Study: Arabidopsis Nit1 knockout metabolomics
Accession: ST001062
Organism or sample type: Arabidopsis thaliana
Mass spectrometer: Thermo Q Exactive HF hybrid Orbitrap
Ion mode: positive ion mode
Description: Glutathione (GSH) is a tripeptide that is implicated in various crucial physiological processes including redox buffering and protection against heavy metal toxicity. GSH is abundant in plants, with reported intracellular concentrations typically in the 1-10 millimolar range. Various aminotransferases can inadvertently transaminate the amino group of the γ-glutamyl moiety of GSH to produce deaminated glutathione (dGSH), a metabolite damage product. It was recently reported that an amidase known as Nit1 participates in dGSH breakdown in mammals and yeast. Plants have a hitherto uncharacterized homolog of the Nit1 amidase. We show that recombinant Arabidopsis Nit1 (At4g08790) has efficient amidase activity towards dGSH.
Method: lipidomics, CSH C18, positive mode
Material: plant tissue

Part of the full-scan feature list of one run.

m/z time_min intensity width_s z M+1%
878.5763 4.42 1.2e6 4 - -
716.2303 4.42 8.2e5 3 1 58
782.4977 4.42 8.1e5 3 1 39
728.5240 4.42 8.1e5 3 1 57
717.5189 4.42 7.0e5 6 - -
861.5499 4.42 5.2e5 4 - -
599.5040 4.43 2.4e6 7 1 48
697.4815 4.43 2.2e6 7 1 54
693.4479 4.43 1.3e6 6 1 51
788.5459 4.43 7.5e5 3 1 40
324.2173 4.44 3.1e6 10 1 21
217.0889 4.44 1.1e6 18 - -
232.1198 4.45 1.3e6 15 - -
214.0804 4.45 1.1e6 5 - -
425.8004 4.45 7.1e5 8 2 54
200.0740 4.45 6.6e5 12 - -
700.4926 4.45 4.5e6 3 1 42
770.5798 4.45 3.1e6 3 1 42
716.5150 4.45 2.9e6 7 - -
744.5540 4.45 2.5e6 3 1 20
719.4633 4.45 2.2e6 5 1 40
563.4680 4.45 1.9e6 3 1 38
214.0777 4.45 1.1e6 10 - -
366.2643 4.45 1.0e6 11 - -
436.3426 4.45 9.3e5 9 - -
762.5545 4.46 2.3e6 3 1 52
923.6010 4.46 2.2e6 3 1 59
928.5562 4.46 7.4e5 3 1 61
219.0477 4.46 6.0e5 14 - -
199.1888 4.47 1.6e6 15 - -
156.1133 4.47 8.1e5 10 - -
160.0759 4.47 1.5e6 3 1 7
561.4876 4.47 1.1e6 3 1 50
301.1410 4.47 8.9e5 6 - -
531.4086 4.48 2.0e6 3 1 31
750.5302 4.48 1.2e6 5 1 45
395.3315 4.48 1.1e6 3 1 40
547.4728 4.48 5.6e5 3 1 35
300.1449 4.49 8.8e5 11 - -
607.4346 4.49 5.1e5 2 - -
872.6024 4.49 3.5e6 3 1 54
726.5072 4.49 2.7e6 4 1 52
630.5100 4.49 1.4e6 3 1 35
911.5701 4.49 1.1e6 3 - -
975.6035 4.49 6.8e5 3 - -
714.5474 4.49 6.2e5 2 - -
585.4520 4.49 5.6e5 3 1 42
906.6172 4.50 2.4e6 3 1 50
698.5019 4.50 2.2e6 3 1 59
131.1625 4.50 1.3e6 15 - -
281.1653 4.50 6.0e5 11 - -
903.4911 4.50 5.8e5 2 - -
424.7940 4.51 2.5e6 3 2 61
163.1330 4.51 1.6e6 17 - -
881.5231 4.51 1.4e6 2 1 48
970.6484 4.51 1.4e6 3 1 60
591.4993 4.51 1.2e6 3 - -
191.1325 4.51 6.9e5 3 - -
543.4926 4.51 6.7e5 4 1 47
143.8732 4.51 6.7e5 3 - -
816.6507 4.51 5.2e5 4 1 65
205.0862 4.52 5.1e6 15 - -
397.3471 4.52 3.1e6 3 1 34
812.5815 4.52 2.0e6 3 1 50
392.2880 4.52 1.6e6 16 - -
409.3833 4.52 8.2e5 2 1 18
806.5344 4.52 7.9e5 5 1 59
784.5561 4.52 4.6e6 2 1 44
786.5041 4.52 2.5e6 3 1 53
444.4205 4.52 1.5e6 2 1 36
429.3732 4.52 1.2e6 3 1 32
734.5798 4.52 1.2e6 2 1 46
806.5773 4.52 9.8e5 2 1 41
406.7941 4.52 9.7e5 3 2 57
701.4949 4.52 8.6e5 2 1 16
909.5005 4.52 8.2e5 2 - -
612.5357 4.52 6.9e5 4 - -
878.5772 4.53 4.2e6 3 1 48
861.5508 4.53 1.9e6 3 1 50
445.3682 4.53 9.4e5 3 1 31
417.3369 4.53 7.9e5 3 1 32
938.5932 4.53 6.1e5 5 - -
159.0305 4.54 6.6e5 13 - -
774.5637 4.54 6.4e5 2 - -
214.1021 4.54 1.2e6 12 - -
403.7707 4.54 1.1e6 4 - -
307.2271 4.54 6.2e5 2 - -
563.4679 4.55 2.9e6 3 1 39
718.5395 4.55 1.3e6 2 - -
751.5349 4.55 7.7e5 2 - -
337.2740 4.56 3.3e6 3 1 27
571.4723 4.56 3.3e6 3 1 46
309.2427 4.56 2.9e6 2 1 16
192.1370 4.56 1.9e6 3 - -
192.1424 4.56 1.3e6 3 - -
192.3880 4.56 9.6e5 3 - -
192.3932 4.56 5.3e5 3 - -
756.1606 4.56 1.3e6 3 - -
189.6365 4.57 2.6e6 3 - -
756.9470 4.57 1.9e6 3 2 134
184.0735 4.58 3.9e6 5 - -
756.9303 4.58 2.2e6 2 - -
124.9999 4.58 1.0e6 3 - -
233.4109 4.59 5.8e5 3 - -
313.2739 4.60 5.1e6 3 1 24
233.4048 4.60 1.3e6 3 - -
783.1787 4.60 7.2e5 3 - -
573.4882 4.61 3.7e6 3 - -
233.1535 4.61 2.3e6 3 - -
196.1404 4.61 2.0e6 5 - -
233.1606 4.61 1.6e6 3 - -
786.5302 4.62 3.8e6 4 1 51
937.5864 4.62 3.3e6 3 1 55
850.2549 4.62 1.2e6 2 - -
804.5533 4.63 3.2e6 4 1 59
891.5636 4.63 1.2e6 2 1 77
589.5193 4.63 1.0e6 2 - -
782.7032 4.64 1.4e6 3 - -
236.0741 4.64 9.1e5 4 - -
570.5100 4.64 4.3e6 2 1 40
413.8014 4.64 3.3e6 3 2 47
963.6037 4.64 2.4e6 3 1 53
304.2127 4.64 1.7e6 4 - -
750.5644 4.64 1.6e6 2 1 65
599.5016 4.64 1.4e6 3 - -
777.5536 4.65 2.7e6 3 1 52
806.5318 4.65 2.5e6 3 1 58
304.2084 4.65 1.3e6 5 - -
339.2902 4.65 1.1e6 4 - -
632.5265 4.65 9.6e5 2 - -
198.8916 4.66 3.0e6 3 - -
198.6468 4.66 4.0e6 3 2 12
198.8975 4.66 1.9e6 3 - -
864.6569 4.66 1.2e6 3 - -
137.3694 4.67 1.4e6 3 - -
216.0954 4.67 1.1e6 2 - -
184.6288 4.67 9.6e5 3 - -
137.3726 4.67 8.1e5 3 - -
153.8719 4.67 7.5e5 3 - -
184.6337 4.67 7.1e5 3 - -
137.6204 4.67 6.4e5 2 - -
767.5652 4.68 6.7e5 2 - -
808.5447 4.68 7.6e5 3 - -
311.2584 4.68 6.6e5 2 - -
821.5888 4.69 2.5e6 4 - -
743.4850 4.69 2.4e6 2 - -
131.1625 4.69 1.6e6 18 - -
179.1386 4.69 1.0e6 2 - -
186.1352 4.69 1.0e6 2 - -
179.1434 4.69 7.7e5 2 - -
156.1133 4.69 6.9e5 4 - -
695.6134 4.69 6.4e5 3 - -
429.3731 4.69 5.9e5 4 - -
186.1402 4.69 5.9e5 2 - -
186.3863 4.69 5.0e5 2 - -
919.5586 4.69 1.0e6 4 1 52
601.5199 4.69 8.3e5 2 - -
815.5067 4.69 8.2e5 3 - -
790.5599 4.69 7.6e5 3 - -
852.6112 4.69 7.2e5 3 - -
426.8088 4.70 7.2e5 1 - -
219.0477 4.70 6.3e5 5 - -
726.5314 4.71 8.4e5 3 - -
874.6414 4.71 6.2e5 3 1 66
736.4906 4.71 1.6e6 3 1 40
681.4729 4.71 1.4e6 3 1 50
769.5006 4.72 1.1e6 5 1 50
202.1428 4.72 7.4e5 3 - -
793.5725 4.72 7.4e5 4 - -
281.1651 4.72 5.7e5 3 - -
178.6235 4.73 4.6e6 3 - -
178.8743 4.73 2.0e6 3 - -
864.6200 4.73 1.3e6 3 1 45
728.5235 4.73 5.0e6 3 1 47
573.4875 4.73 3.7e6 3 1 38
178.6286 4.73 3.0e6 3 - -
768.5579 4.73 2.1e6 4 - -
178.8793 4.73 1.3e6 3 - -
191.1326 4.73 7.5e5 3 - -
143.8732 4.73 6.8e5 3 - -
944.6472 4.73 5.4e5 2 1 45
478.4622 4.74 5.4e5 2 - -
185.1274 4.75 3.8e6 3 2 12
185.1327 4.75 2.6e6 3 - -
599.5034 4.75 2.3e6 3 1 47
185.3782 4.75 1.8e6 3 - -
706.5380 4.75 1.7e6 2 1 40
185.3835 4.75 1.3e6 3 - -
214.1009 4.75 9.2e5 3 - -
643.5298 4.75 8.2e5 2 - -
569.4360 4.76 4.6e6 2 1 42
754.5387 4.76 2.7e6 3 1 38
578.5204 4.76 1.7e6 4 1 20
860.6025 4.76 9.1e5 2 - -
413.8015 4.76 5.6e5 2 - -
762.5045 4.77 2.7e6 5 1 47
989.6176 4.77 2.5e6 2 1 53
854.5758 4.77 2.2e6 3 1 48
837.5496 4.77 1.3e6 4 1 83
907.5594 4.77 9.6e5 2 1 81
